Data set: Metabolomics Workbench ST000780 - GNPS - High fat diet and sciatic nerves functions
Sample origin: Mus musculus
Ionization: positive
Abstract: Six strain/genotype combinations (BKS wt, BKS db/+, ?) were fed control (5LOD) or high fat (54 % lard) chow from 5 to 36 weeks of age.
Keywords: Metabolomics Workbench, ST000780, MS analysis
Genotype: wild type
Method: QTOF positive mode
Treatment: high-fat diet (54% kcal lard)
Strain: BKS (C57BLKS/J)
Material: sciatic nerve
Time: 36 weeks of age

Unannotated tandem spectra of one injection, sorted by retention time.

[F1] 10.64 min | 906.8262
247.241 <5>
265.252 <10>
266.256 <8>
267.258 <6>
339.288 <7>
341.302 <5>
577.509 <7>
601.515 <19>
602.526 <5>
603.526 <68>
604.535 <167>
604.933 <6>
605.331 <8>
605.539 <383>
606.542 <463>
607.545 <306>
608.557 <20>
609.558 <11>
629.538 <6>
889.797 <40>
902.814 <11>
906.823 <999>

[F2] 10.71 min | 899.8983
184.074 <210>
263.237 <32>
599.502 <328>
600.507 <661>
601.519 <529>
602.521 <999>
603.533 <64>
604.538 <61>
864.752 <51>
882.761 <448>

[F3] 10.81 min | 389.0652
116.968 <290>
134.978 <44>
152.988 <20>
195.036 <999>
329.009 <15>
371.054 <188>
389.064 <56>

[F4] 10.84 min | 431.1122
116.968 <200>
134.979 <35>
152.987 <16>
195.036 <750>
237.083 <999>
371.055 <11>
431.115 <64>

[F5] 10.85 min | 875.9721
184.073 <111>
185.076 <32>
263.236 <33>
265.252 <21>
313.272 <18>
575.498 <570>
576.503 <999>
577.514 <345>
578.517 <540>
590.537 <20>
601.513 <250>
602.519 <758>
603.534 <154>
604.535 <247>
690.644 <287>
840.754 <22>
858.759 <146>

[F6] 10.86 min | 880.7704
239.237 <12>
265.253 <19>
266.256 <16>
267.268 <13>
551.501 <11>
552.506 <16>
553.510 <16>
577.517 <325>
578.520 <862>
579.524 <999>
580.535 <715>
581.538 <723>
605.547 <266>
606.551 <835>
607.554 <920>
608.565 <14>
609.569 <13>
863.792 <46>
877.983 <34>

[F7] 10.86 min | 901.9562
184.073 <224>
185.077 <19>
263.238 <17>
600.504 <32>
601.515 <552>
602.520 <999>
603.529 <338>
604.533 <542>
866.764 <18>
884.773 <194>
898.859 <18>
898.914 <18>

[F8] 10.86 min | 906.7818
265.253 <38>
266.256 <31>
267.265 <18>
339.289 <13>
340.292 <15>
341.302 <16>
342.308 <12>
576.504 <12>
577.514 <47>
578.521 <109>
579.524 <95>
603.532 <341>
604.534 <766>
605.539 <909>
606.549 <999>
607.552 <897>
608.569 <47>
609.569 <46>
631.564 <27>
632.567 <100>
633.571 <118>
871.797 <16>
889.808 <128>
903.923 <56>

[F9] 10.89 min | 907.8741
265.252 <17>
266.256 <20>
267.261 <14>
577.512 <20>
578.517 <42>
579.523 <52>
580.526 <35>
603.532 <93>
604.536 <418>
605.539 <790>
606.546 <980>
607.553 <999>
608.557 <832>
609.570 <52>
610.571 <44>
632.565 <30>
633.570 <62>
634.573 <57>
890.809 <86>
904.917 <39>

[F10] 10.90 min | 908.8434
59.063 <12>
266.256 <6>
267.261 <5>
578.514 <9>
579.521 <15>
580.527 <12>
581.528 <7>
603.529 <10>
604.536 <65>
605.540 <175>
606.545 <308>
607.552 <360>
608.558 <337>
609.562 <221>
610.573 <14>
611.575 <7>
633.571 <11>
634.574 <15>
635.577 <12>
891.816 <23>
908.840 <999>

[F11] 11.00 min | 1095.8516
116.968 <46>
134.979 <11>
184.073 <9>
195.036 <888>
237.083 <11>
900.731 <21>
901.745 <201>
923.788 <9>
1000.789 <20>
1060.912 <16>
1078.036 <13>
1092.366 <9>
1095.846 <999>

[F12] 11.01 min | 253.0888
59.063 <464>
88.937 <27>
114.953 <26>
116.968 <817>
134.979 <65>
152.989 <26>
195.037 <999>
253.090 <89>

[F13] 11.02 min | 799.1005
217.018 <563>
393.036 <30>
411.045 <999>
587.066 <42>
605.074 <287>
799.098 <155>

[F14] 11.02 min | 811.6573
184.073 <129>
264.268 <29>
265.269 <12>
509.496 <15>
510.498 <12>
523.471 <14>
524.471 <37>
537.521 <492>
538.525 <920>
551.503 <53>
551.529 <13>
552.508 <91>
565.555 <28>
566.553 <69>
613.609 <16>
619.616 <9>
628.536 <38>
631.618 <106>
649.631 <33>
751.584 <20>
752.540 <46>
752.593 <10>
793.663 <100>
794.763 <116>
811.666 <999>

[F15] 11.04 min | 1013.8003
59.062 <14>
83.084 <6>
98.103 <5>
100.112 <28>
116.968 <22>
125.107 <8>
195.035 <386>
369.358 <7>
577.501 <12>
577.528 <6>
579.520 <9>
603.528 <18>
605.562 <48>
631.566 <28>
632.594 <12>
633.583 <54>
645.602 <12>
659.580 <6>
685.619 <8>
686.624 <13>
818.702 <11>
819.663 <49>
911.831 <7>
912.792 <11>
953.765 <15>
953.793 <11>
955.810 <42>
1013.809 <999>

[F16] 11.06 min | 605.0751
217.017 <999>
393.039 <27>
411.045 <766>

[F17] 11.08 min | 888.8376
561.519 <13>
563.537 <22>
565.551 <11>
573.486 <41>
575.500 <12>
579.531 <12>
587.538 <51>
589.552 <999>
591.568 <914>
593.584 <18>
601.517 <178>
603.533 <125>
607.562 <10>
615.570 <49>
617.584 <140>
871.807 <240>
888.828 <586>

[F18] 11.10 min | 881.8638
267.268 <10>
551.501 <33>
552.504 <53>
579.533 <588>
580.537 <999>
594.554 <13>
607.565 <320>
608.567 <669>

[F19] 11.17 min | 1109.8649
116.968 <38>
195.036 <834>
253.089 <12>
873.708 <29>
915.800 <18>
937.802 <9>
1074.910 <10>
1106.280 <11>
1109.857 <999>

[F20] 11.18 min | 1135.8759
116.968 <43>
184.073 <20>
195.036 <999>
253.090 <26>
1133.969 <50>
1135.870 <482>

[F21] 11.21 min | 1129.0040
547.471 <17>
549.487 <28>
551.501 <12>
573.484 <100>
575.503 <216>
577.517 <114>
599.502 <37>
601.518 <94>
603.529 <75>
605.548 <5>
827.713 <8>
829.725 <155>
831.744 <55>
837.730 <12>
855.742 <336>
857.756 <60>
883.773 <8>
1111.980 <57>
1125.376 <5>
1129.007 <999>

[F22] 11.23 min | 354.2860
55.057 <5>
55.059 <11>
57.072 <13>
59.052 <103>
87.046 <83>
89.064 <38>
101.100 <41>
103.076 <380>
107.070 <15>
119.071 <55>
135.136 <9>
163.137 <44>
175.133 <315>
195.033 <15>
232.972 <17>
232.988 <28>
319.268 <33>
337.195 <27>
337.221 <40>
337.256 <7>
337.310 <27>
354.287 <999>

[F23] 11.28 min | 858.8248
184.073 <142>
263.237 <16>
370.356 <9>
535.539 <19>
559.543 <465>
561.559 <808>
563.578 <20>
585.554 <28>
585.582 <10>
587.573 <60>
763.497 <8>
798.604 <9>
841.798 <115>
855.966 <9>
858.821 <999>

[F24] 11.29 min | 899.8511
184.073 <51>
263.234 <21>
339.288 <23>
599.501 <347>
600.504 <712>
601.517 <572>
602.520 <999>
603.532 <43>
604.537 <71>
617.585 <24>
619.587 <20>
839.698 <20>
864.751 <34>
882.759 <532>
895.797 <78>

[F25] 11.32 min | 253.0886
59.063 <525>
88.938 <32>
114.953 <28>
116.968 <779>
134.978 <77>
152.988 <28>
193.003 <11>
195.036 <999>
253.088 <121>

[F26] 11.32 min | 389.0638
116.968 <285>
134.979 <41>
152.988 <20>
195.036 <999>
329.005 <13>
371.054 <184>
389.065 <52>

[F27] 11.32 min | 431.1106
116.968 <172>
134.979 <33>
152.989 <11>
195.035 <703>
237.083 <999>
431.111 <74>

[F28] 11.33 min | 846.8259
184.073 <138>
239.238 <20>
263.238 <31>
265.255 <16>
503.481 <19>
517.493 <29>
519.510 <28>
547.470 <138>
547.543 <480>
548.478 <19>
549.483 <227>
549.559 <752>
559.546 <16>
561.559 <40>
573.486 <149>
573.559 <455>
575.502 <501>
575.574 <384>
577.510 <28>
587.581 <16>
589.594 <36>
601.517 <125>
603.527 <17>
661.611 <444>
788.618 <121>
829.718 <63>
829.799 <51>
846.817 <999>

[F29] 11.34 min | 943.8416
59.062 <80>
184.073 <17>
363.362 <13>
574.481 <20>
574.505 <12>
599.495 <10>
600.507 <17>
601.516 <103>
602.521 <130>
618.590 <24>
620.607 <26>
627.536 <13>
628.542 <11>
643.599 <265>
644.604 <571>
645.615 <485>
646.620 <999>
647.631 <14>
648.638 <33>
669.620 <13>
670.622 <23>
671.635 <47>
672.639 <75>
908.859 <11>
926.862 <402>

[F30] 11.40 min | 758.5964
124.994 <34>
184.073 <766>
281.051 <76>
322.341 <35>
339.289 <999>
341.023 <40>
364.253 <41>
364.262 <37>
367.321 <614>
369.337 <97>
390.275 <34>
392.283 <59>
392.300 <116>
395.357 <179>
420.319 <326>
468.486 <37>
565.084 <93>
617.570 <43>
698.313 <34>
740.598 <71>
756.126 <36>

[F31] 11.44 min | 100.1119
53.004 <10>
53.043 <44>
54.901 <10>
55.057 <999>
83.087 <745>
100.114 <500>

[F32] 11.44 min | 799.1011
217.018 <635>
393.037 <37>
411.046 <999>
587.059 <39>
605.070 <310>
799.099 <159>

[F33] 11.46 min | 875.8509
59.063 <27>
184.073 <26>
263.236 <20>
265.252 <16>
339.289 <16>
574.489 <21>
575.503 <519>
576.506 <999>
576.575 <23>
577.517 <302>
578.521 <521>
593.586 <25>
601.518 <313>
602.521 <678>
603.531 <140>
604.536 <301>
619.601 <24>
689.646 <40>
690.643 <427>
817.651 <15>
840.753 <20>
858.758 <160>
872.995 <20>

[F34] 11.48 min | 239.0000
59.051 <184>
59.060 <27>
59.067 <40>
77.040 <91>
79.053 <31>
80.945 <31>
88.933 <24>
105.035 <262>
116.968 <999>
117.971 <507>
118.975 <75>
123.046 <38>
127.109 <19>
133.068 <20>
135.982 <81>
152.892 <117>
163.075 <561>
179.107 <69>
180.981 <46>
194.917 <96>
196.038 <311>
197.041 <620>
221.120 <51>
221.147 <51>
223.122 <77>
239.000 <885>

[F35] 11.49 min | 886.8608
184.072 <81>
263.233 <9>
265.252 <13>
543.528 <9>
545.514 <14>
559.539 <27>
559.566 <8>
561.558 <30>
563.570 <8>
573.547 <8>
585.568 <9>
587.496 <31>
587.572 <497>
589.521 <41>
589.590 <615>
599.505 <8>
601.518 <41>
613.578 <7>
615.605 <43>
869.761 <12>
869.832 <86>
886.854 <999>

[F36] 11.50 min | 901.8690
59.063 <14>
184.074 <48>
263.234 <12>
265.254 <15>
339.289 <15>
599.505 <14>
600.504 <24>
601.517 <513>
602.521 <999>
603.533 <264>
604.536 <498>
619.598 <32>
645.616 <12>
866.764 <26>
884.774 <187>

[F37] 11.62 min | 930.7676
100.113 <32>
184.074 <120>
339.288 <19>
601.516 <186>
602.526 <36>
603.533 <430>
604.539 <25>
605.543 <35>
629.550 <40>
630.563 <62>
631.560 <725>
632.572 <17>
633.562 <52>
633.609 <21>
659.599 <17>
870.601 <22>
872.707 <999>
913.823 <55>

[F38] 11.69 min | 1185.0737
575.500 <15>
577.518 <16>
601.516 <102>
603.041 <6>
603.532 <213>
605.547 <91>
629.538 <7>
629.560 <6>
631.560 <13>
633.575 <7>
797.053 <14>
857.762 <10>
883.775 <104>
885.789 <277>
887.801 <21>
911.806 <38>
973.055 <6>
973.092 <6>
1168.043 <50>
1185.063 <999>

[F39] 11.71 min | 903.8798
59.062 <14>
265.251 <14>
601.517 <39>
602.521 <84>
603.532 <520>
604.536 <999>
605.545 <42>
606.548 <72>
845.677 <19>
886.789 <62>
900.922 <14>

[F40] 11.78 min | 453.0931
156.959 <11>
217.018 <346>
217.105 <17>
259.065 <999>
371.171 <15>
392.965 <25>
393.200 <12>
453.096 <307>

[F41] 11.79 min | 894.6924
146.981 <5>
207.997 <6>
537.523 <11>
551.500 <24>
565.554 <36>
579.532 <24>
593.586 <93>
607.567 <12>
621.615 <382>
635.597 <7>
649.644 <13>
689.643 <19>
711.624 <55>
809.644 <5>
835.616 <99>
836.674 <6>
877.857 <45>
894.689 <999>

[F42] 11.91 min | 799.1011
217.018 <579>
393.037 <31>
411.047 <999>
587.061 <36>
605.074 <313>
799.104 <161>

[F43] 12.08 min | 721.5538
59.062 <19>
155.011 <13>
184.074 <21>
185.072 <11>
451.210 <17>
580.537 <30>
605.566 <17>
606.552 <999>
608.715 <11>
623.489 <14>
704.539 <33>

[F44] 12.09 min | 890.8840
59.062 <19>
519.509 <9>
533.530 <40>
535.537 <7>
547.544 <89>
549.556 <7>
561.561 <101>
563.577 <18>
575.576 <45>
577.518 <16>
577.596 <10>
589.521 <10>
589.593 <29>
590.520 <11>
591.533 <83>
591.605 <235>
603.533 <43>
603.613 <17>
605.549 <11>
605.620 <39>
617.550 <13>
617.623 <52>
619.638 <194>
631.638 <9>
705.654 <8>
803.554 <19>
873.864 <20>
890.884 <999>

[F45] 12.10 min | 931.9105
59.062 <115>
100.112 <51>
184.074 <129>
185.072 <19>
576.571 <25>
601.506 <34>
602.522 <61>
602.585 <23>
603.536 <179>
604.534 <327>
606.555 <27>
619.596 <22>
621.632 <24>
629.551 <38>
630.547 <69>
631.566 <288>
632.568 <571>
632.652 <20>
633.603 <22>
634.581 <64>
649.506 <27>
661.600 <23>
737.596 <19>
844.666 <43>
872.704 <70>
873.710 <999>
914.799 <45>
928.862 <27>

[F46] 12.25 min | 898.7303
184.073 <42>
263.239 <23>
337.270 <16>
339.287 <15>
599.502 <656>
600.503 <18>
601.517 <999>
603.533 <79>
713.635 <37>
811.601 <15>
838.693 <17>
881.758 <308>

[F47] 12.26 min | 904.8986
265.253 <17>
533.528 <14>
547.545 <35>
561.560 <121>
575.575 <59>
577.519 <30>
589.590 <33>
591.606 <15>
602.521 <35>
603.533 <493>
604.537 <419>
605.545 <999>
605.620 <124>
606.550 <26>
607.560 <33>
617.625 <15>
619.641 <27>
631.564 <34>
633.653 <50>
846.689 <12>
887.802 <54>
887.883 <12>

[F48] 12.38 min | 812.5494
184.073 <58>
185.075 <6>
207.999 <87>
252.272 <6>
264.268 <29>
341.303 <12>
605.546 <57>
614.616 <15>
614.643 <7>
627.536 <97>
629.538 <16>
632.634 <60>
650.637 <25>
725.492 <10>
725.512 <15>
753.527 <23>
753.599 <11>
754.561 <15>
794.678 <141>
795.601 <6>
809.910 <7>
812.538 <999>

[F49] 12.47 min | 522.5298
184.076 <12>
195.033 <6>
372.979 <12>
434.441 <20>
448.451 <63>
465.475 <9>
505.475 <6>
505.510 <100>
520.867 <6>
522.535 <999>

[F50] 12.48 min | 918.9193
59.063 <147>
533.529 <40>
547.545 <74>
549.327 <15>
561.558 <188>
563.578 <17>
575.573 <460>
589.589 <172>
591.604 <23>
603.530 <41>
603.609 <58>
605.622 <38>
617.550 <17>
617.605 <17>
617.632 <20>
618.558 <20>
619.562 <72>
619.634 <315>
631.637 <23>
633.651 <37>
645.656 <30>
647.666 <144>
831.584 <213>
833.642 <15>
836.674 <37>
859.590 <17>
901.893 <46>
918.914 <999>

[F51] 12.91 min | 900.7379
184.073 <45>
263.238 <14>
265.252 <14>
339.289 <16>
599.501 <22>
600.504 <13>
601.517 <999>
602.520 <21>
603.531 <527>
715.652 <18>
865.759 <13>
883.771 <120>
